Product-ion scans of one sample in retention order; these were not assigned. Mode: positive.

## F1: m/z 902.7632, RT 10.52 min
**++++ above 50% of base peak** 603.5312
**+++ 15-50%** 602.5214, 885.7859, 605.5391, 601.5164, 604.5435
**++ 4-15%** 629.5469, 600.5071, 265.2524, 339.2894, 605.1487, 577.5173, 867.7756, 899.9340
**+ below 4%** 575.5036, 607.5560, 578.5220, 579.5250, 628.5369, 606.5553, 599.5034, 631.5621

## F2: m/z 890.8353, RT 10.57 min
**++++ above 50% of base peak** 591.5280, 590.5216, 603.5247
**+++ 15-50%** 593.5366, 592.5386, 602.5234, 605.5388, 589.5187, 604.5353, 873.7791, 617.5394
**++ 4-15%** 577.5115, 601.5131, 576.5068, 616.5356, 588.4976, 575.5032, 615.5446
**+ below 4%** 855.7775, 578.5151

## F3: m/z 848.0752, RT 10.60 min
**++++ above 50% of base peak** 575.5057, 576.5128
**+++ 15-50%** 574.4854, 551.4879, 573.4848, 603.5659, 548.4880, 602.5275, 550.4973, 577.5012, 547.4787, 550.5236, 184.0722
**++ 4-15%** 550.4722, 662.6209, 577.5276, 549.4941, 601.5316, 313.2750, 602.5545, 576.4906, 574.5145

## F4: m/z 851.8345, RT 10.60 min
**++++ above 50% of base peak** 578.5220, 577.5189, 552.5067
**+++ 15-50%** 551.5038
**++ 4-15%** 550.4908
**+ below 4%** 834.7634, 849.0657, 549.4877, 580.5370, 606.5513

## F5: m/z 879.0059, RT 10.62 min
**++++ above 50% of base peak** 579.5247, 578.5219, 605.5410, 604.5383, 577.5168
**+++ 15-50%** 603.5355, 576.5077
**++ 4-15%** 580.5374, 581.5410, 861.7834, 575.5045, 607.5570, 606.5541, 875.9990
**+ below 4%** 265.2532, 266.2567

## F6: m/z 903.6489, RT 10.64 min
**++++ above 50% of base peak** 603.5313, 604.5355
**+++ 15-50%** 602.5210, 601.5172, 605.5505, 886.7927, 606.5492
**++ 4-15%** 630.5539, 265.2521, 900.9366, 629.5504, 578.5216, 576.5068, 339.2894, 606.1530, 868.7831
**+ below 4%** 577.5187, 575.5029, 266.2560, 340.2929, 885.7900, 263.2368

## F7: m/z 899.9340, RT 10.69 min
**++++ above 50% of base peak** 602.5197, 600.5054, 601.5176, 882.7592
**+++ 15-50%** 599.5014
**++ 4-15%** 603.5349, 604.5379, 578.5181, 864.7505
**+ below 4%** 626.5212, 577.5179, 184.0728, 263.2363, 576.5056

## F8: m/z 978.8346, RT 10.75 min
**++++ above 50% of base peak** 978.8475
**+++ 15-50%** 633.5763
**++ 4-15%** 631.5585, 961.8164, 896.7736
**+ below 4%** 651.5345, 679.5616, 677.5473, 605.5503, 649.5223, 705.5809, 311.2364, 975.7003, 603.5369, 623.5013, 943.8132, 896.8101, 681.5882, 657.5640, 629.5525, 367.3139, 653.5410

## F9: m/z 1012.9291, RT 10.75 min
**++++ above 50% of base peak** 1012.9183, 878.8143
**++ 4-15%** 605.5486, 577.5140, 102.1278, 579.5331
**+ below 4%** 88.1131

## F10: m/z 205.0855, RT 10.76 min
**++++ above 50% of base peak** 149.0214
**+++ 15-50%** 169.9640, 163.9664
**++ 4-15%** 186.9940, 170.9659, 127.9562, 121.0283, 187.9912, 128.9524, 93.0343
**+ below 4%** 63.9318, 78.9520

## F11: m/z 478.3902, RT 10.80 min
**++++ above 50% of base peak** 88.1125, 478.3885
**++ 4-15%** 337.2737

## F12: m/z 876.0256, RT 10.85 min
**++++ above 50% of base peak** 576.5064, 602.5216, 578.5218, 577.5181, 575.5030
**+++ 15-50%** 601.5172, 858.7555, 603.5342, 604.5374
**++ 4-15%** 690.6509
**+ below 4%** 263.2333, 840.7470, 872.9950

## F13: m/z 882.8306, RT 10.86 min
**++++ above 50% of base peak** 882.8254
**+++ 15-50%** 580.5286, 581.5350
**++ 4-15%** 608.5576, 582.5432, 579.5259, 607.5567, 609.5637, 583.5478, 578.5223
**+ below 4%** 606.5583, 865.8004, 577.5103, 600.5074

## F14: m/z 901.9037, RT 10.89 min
**++++ above 50% of base peak** 602.5211, 604.5360, 601.5179
**+++ 15-50%** 603.5325, 884.7766
**++ 4-15%** 600.5019
**+ below 4%** 184.0724, 866.7654, 898.9252

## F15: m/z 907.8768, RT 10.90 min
**++++ above 50% of base peak** 606.5477, 607.5552, 605.5414, 608.5590
**+++ 15-50%** 604.5364
**++ 4-15%** 603.5338, 609.5717, 890.8140, 610.5724, 633.5708, 634.5768, 578.5190, 579.5235
**+ below 4%** 577.5070, 580.5267, 904.9388, 632.5660

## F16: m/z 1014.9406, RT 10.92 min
**++++ above 50% of base peak** 1014.9385
**+++ 15-50%** 102.1278
**+ below 4%** 88.1129, 880.7298, 880.8160, 880.8487, 880.7847, 1011.6915, 603.5262, 606.5428

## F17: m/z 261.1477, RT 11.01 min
**++++ above 50% of base peak** 98.9740
**++ 4-15%** 244.1179, 201.0238, 59.0674

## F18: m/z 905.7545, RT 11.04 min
**++++ above 50% of base peak** 606.5531, 604.5386, 605.5497
**+++ 15-50%** 603.5342
**++ 4-15%** 632.5705, 888.8066, 578.5233, 577.5172, 608.5640
**+ below 4%** 631.5636, 607.5640, 902.9436

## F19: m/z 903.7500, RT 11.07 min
**++++ above 50% of base peak** 604.5370, 603.5340
**+++ 15-50%** 602.5235, 606.5527
**++ 4-15%** 886.7966, 605.5469, 601.5167
**+ below 4%** 630.5500, 265.2519, 900.9320

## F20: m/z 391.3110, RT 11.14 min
**++++ above 50% of base peak** 149.0224
**++ 4-15%** 167.0329, 279.1587
**+ below 4%** 71.0864, 113.1318, 261.1473

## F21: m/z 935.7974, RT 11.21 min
**++++ above 50% of base peak** 634.5859, 636.5966, 606.5522, 633.5771, 662.6107
**+++ 15-50%** 605.5477, 635.5978, 578.5228, 577.5181, 661.6091, 853.7223
**++ 4-15%** 608.5675, 607.5601, 877.7299, 590.5920, 932.8496, 918.8455, 932.9175, 653.5427, 589.5888

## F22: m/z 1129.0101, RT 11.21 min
**++++ above 50% of base peak** 1129.0134
**+++ 15-50%** 855.7442
**++ 4-15%** 575.5024, 577.5203, 829.7256, 573.4882, 599.5071, 601.5187, 1111.9851
**+ below 4%** 603.5348, 831.7610, 831.7328, 857.7477, 551.5021, 1125.3906, 837.7277, 547.4706, 857.7808, 605.5582, 549.4789

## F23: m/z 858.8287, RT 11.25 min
**++++ above 50% of base peak** 561.5599, 559.5417
**+++ 15-50%** 184.0725, 841.7938
**++ 4-15%** 585.5626, 563.5757, 561.4865, 573.4832, 535.5466, 587.5782, 601.5125, 602.5153
**+ below 4%** 587.4993, 841.7332, 599.5005, 587.5465, 841.8585, 855.9366, 576.5071, 263.2352, 840.7632

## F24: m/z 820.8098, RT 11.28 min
**++++ above 50% of base peak** 547.4701, 549.4859, 575.5040, 523.4704
**+++ 15-50%** 547.5424, 521.4559, 549.5558, 521.5237
**++ 4-15%** 577.5189, 603.5379, 561.5624, 535.5439, 803.7697, 575.5764, 803.7057, 762.5942
**+ below 4%** 803.8226, 519.5117, 519.4349, 313.2715, 548.4745, 263.2335

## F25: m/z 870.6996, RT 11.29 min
**++++ above 50% of base peak** 573.4869, 599.5016
**+++ 15-50%** 853.7297, 575.5008, 597.4885, 184.0715, 571.4710
**++ 4-15%** 685.6100, 601.5209, 835.7170, 549.4894
**+ below 4%** 261.2206, 263.2354

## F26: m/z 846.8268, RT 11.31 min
**++++ above 50% of base peak** 575.5043, 573.4874, 549.4876
**+++ 15-50%** 547.4716, 549.5576, 601.5200, 829.7236
**++ 4-15%** 573.5596, 661.6141, 547.5452, 575.5782, 577.5220, 551.5031
**+ below 4%** 184.0728, 263.2344, 603.5329, 788.6128

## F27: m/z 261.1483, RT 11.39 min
**++++ above 50% of base peak** 98.9761
**+++ 15-50%** 140.0002, 242.9762, 99.9747
**++ 4-15%** 88.1130, 159.0347, 184.0946, 142.0370

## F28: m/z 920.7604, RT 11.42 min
**++++ above 50% of base peak** 920.7514
**+++ 15-50%** 621.6031
**++ 4-15%** 620.6053, 647.6231, 646.6202, 903.8582, 592.5676, 619.5955, 593.5745, 575.5016
**+ below 4%** 88.1129, 605.5497, 623.5056, 578.5316, 604.5394, 645.6348, 579.5250, 903.7477, 577.5092, 599.5065, 591.5645, 649.6274

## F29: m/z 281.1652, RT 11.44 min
**++++ above 50% of base peak** 151.0273, 150.0261, 149.0222
**+++ 15-50%** 281.1639, 207.0913
**++ 4-15%** 206.0894, 205.0862
**+ below 4%** 121.0265, 123.0323, 122.0305

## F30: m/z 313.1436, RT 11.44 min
**++++ above 50% of base peak** 149.0225, 91.0537
**+++ 15-50%** 313.1415, 205.0887
**++ 4-15%** 105.0280, 296.2359, 295.1656, 239.0663, 81.0674
**+ below 4%** 226.9872, 269.0363, 263.2369, 65.0381, 296.2124, 278.2202

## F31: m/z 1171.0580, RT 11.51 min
**++++ above 50% of base peak** 1171.0557
**++ 4-15%** 897.7866, 871.7744, 615.5345, 603.5380, 601.5146
**+ below 4%** 577.5170, 1154.0536, 883.7938, 869.7664, 605.5479, 575.5008, 589.5255, 613.5170, 591.5311, 853.7746, 587.5244, 617.5480, 892.8042, 888.8192, 899.8038, 885.7785

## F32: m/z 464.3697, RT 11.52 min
**++++ above 50% of base peak** 464.3721, 74.0975
**++ 4-15%** 447.1292
**+ below 4%** 88.1115, 102.1294, 377.2455, 294.1656, 149.0187

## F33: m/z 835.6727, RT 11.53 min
**++++ above 50% of base peak** 835.6692
**++ 4-15%** 776.5914, 652.5972
**+ below 4%** 562.4964, 564.5099, 576.5109, 748.4839, 561.4969, 538.4865, 536.4711, 536.5402, 535.4773, 589.5221, 563.4981, 578.5185, 536.5094, 184.0709, 590.5076, 561.5627, 550.4998, 562.5601, 575.5139

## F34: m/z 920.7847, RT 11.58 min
**++++ above 50% of base peak** 575.5040, 599.5042, 621.5930, 647.6299
**+++ 15-50%** 623.5092, 88.1122, 903.7408, 835.6703, 605.5485, 619.5599, 620.5838, 647.4958, 903.8512
**++ 4-15%** 619.6003, 59.0614, 623.6268, 601.5220, 649.5096, 604.5426, 861.6427

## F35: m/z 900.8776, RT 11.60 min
**++++ above 50% of base peak** 601.5187, 603.5338
**+++ 15-50%** 883.7762
**++ 4-15%** 599.5039, 602.5238
**+ below 4%** 600.5078, 865.7638, 339.2884, 627.5309, 265.2526, 263.2366

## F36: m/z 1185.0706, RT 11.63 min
**++++ above 50% of base peak** 1185.0753
**+++ 15-50%** 885.7907
**++ 4-15%** 603.5349, 883.7738, 605.5486, 601.5191
**+ below 4%** 911.8124, 1168.0399, 906.7576, 631.5699, 577.5175, 887.7930, 575.5080, 887.8289, 629.5492, 905.7520, 867.7787, 911.8599

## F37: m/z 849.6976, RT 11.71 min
**++++ above 50% of base peak** 576.5049, 575.5013
**+++ 15-50%** 550.4891, 578.5191, 552.5043, 549.4847, 577.5178, 551.5010
**++ 4-15%** 604.5347, 832.7422, 603.5309

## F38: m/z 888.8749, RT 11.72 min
**++++ above 50% of base peak** 589.5886
**+++ 15-50%** 617.6178, 603.5330, 591.5346, 601.5182, 591.6072, 589.5148
**++ 4-15%** 533.5289, 871.7746, 561.5588, 871.8385, 575.5021, 615.5345, 587.5721
**+ below 4%** 615.6050, 559.5428, 587.5065, 545.5225, 617.5472, 588.5060

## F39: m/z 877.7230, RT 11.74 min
**++++ above 50% of base peak** 578.5219, 604.5382, 577.5184
**+++ 15-50%** 603.5346
**++ 4-15%** 576.5069, 860.7763, 580.5342, 579.5236, 575.5015
**+ below 4%** 875.0013, 606.5514

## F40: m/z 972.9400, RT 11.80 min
**++++ above 50% of base peak** 673.6464
**+++ 15-50%** 675.6615, 955.9043, 603.5350
**++ 4-15%** 88.1126, 671.6334
**+ below 4%** 647.6295, 645.6198, 577.5141, 601.5132, 906.7581, 904.7302

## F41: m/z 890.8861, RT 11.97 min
**++++ above 50% of base peak** 890.8832
**+++ 15-50%** 591.6060, 619.6387
**++ 4-15%** 561.5613, 603.5352, 617.6225, 547.5456, 591.5351, 575.5763, 605.6224
**+ below 4%** 533.5297, 603.6058, 589.5892, 617.5493, 873.8652, 577.5153, 535.5458, 563.5778, 589.5194, 590.5221, 605.5452, 593.5439

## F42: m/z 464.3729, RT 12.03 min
**++++ above 50% of base peak** 464.3746, 74.0972
**++ 4-15%** 431.0883, 429.0886, 223.0642
**+ below 4%** 429.2423, 88.1150, 423.3277, 343.0097, 447.1512, 447.1231, 301.1401, 384.9710, 376.3528, 149.0278

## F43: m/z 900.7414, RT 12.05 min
**++++ above 50% of base peak** 601.5172, 603.5325
**+++ 15-50%** 883.7733
**++ 4-15%** 599.5005, 602.5218
**+ below 4%** 600.5032, 865.7645, 897.9219, 339.2866, 263.2356

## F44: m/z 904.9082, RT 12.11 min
**++++ above 50% of base peak** 605.5471, 603.5344
**+++ 15-50%** 604.5388
**++ 4-15%** 887.7955, 631.5653, 607.5587, 577.5184, 602.5231
**+ below 4%** 606.5531, 605.6221, 561.5602, 901.9393, 575.5762

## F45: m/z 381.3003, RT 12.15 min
**++++ above 50% of base peak** 102.1276
**+++ 15-50%** 103.1309
**+ below 4%** 60.0824

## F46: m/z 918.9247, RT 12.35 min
**++++ above 50% of base peak** 918.9149
**+++ 15-50%** 575.5751, 619.6381
**++ 4-15%** 589.5897, 561.5596, 647.6700, 901.8955, 619.5593, 831.5849
**+ below 4%** 645.6558, 59.0625, 547.5458, 633.6544, 603.5273, 603.6084, 631.6386, 563.5753, 605.6226, 591.5996, 617.6288, 618.5544, 605.5394

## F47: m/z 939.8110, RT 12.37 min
**++++ above 50% of base peak** 939.8127
**+++ 15-50%** 881.7540
**++ 4-15%** 879.7432
**+ below 4%** 854.7285, 59.0620, 857.7546

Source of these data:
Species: Mus musculus
This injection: material: sciatic nerve; time: 24 weeks of age; treatment: high-fat diet; strain: C57BL/6
Title: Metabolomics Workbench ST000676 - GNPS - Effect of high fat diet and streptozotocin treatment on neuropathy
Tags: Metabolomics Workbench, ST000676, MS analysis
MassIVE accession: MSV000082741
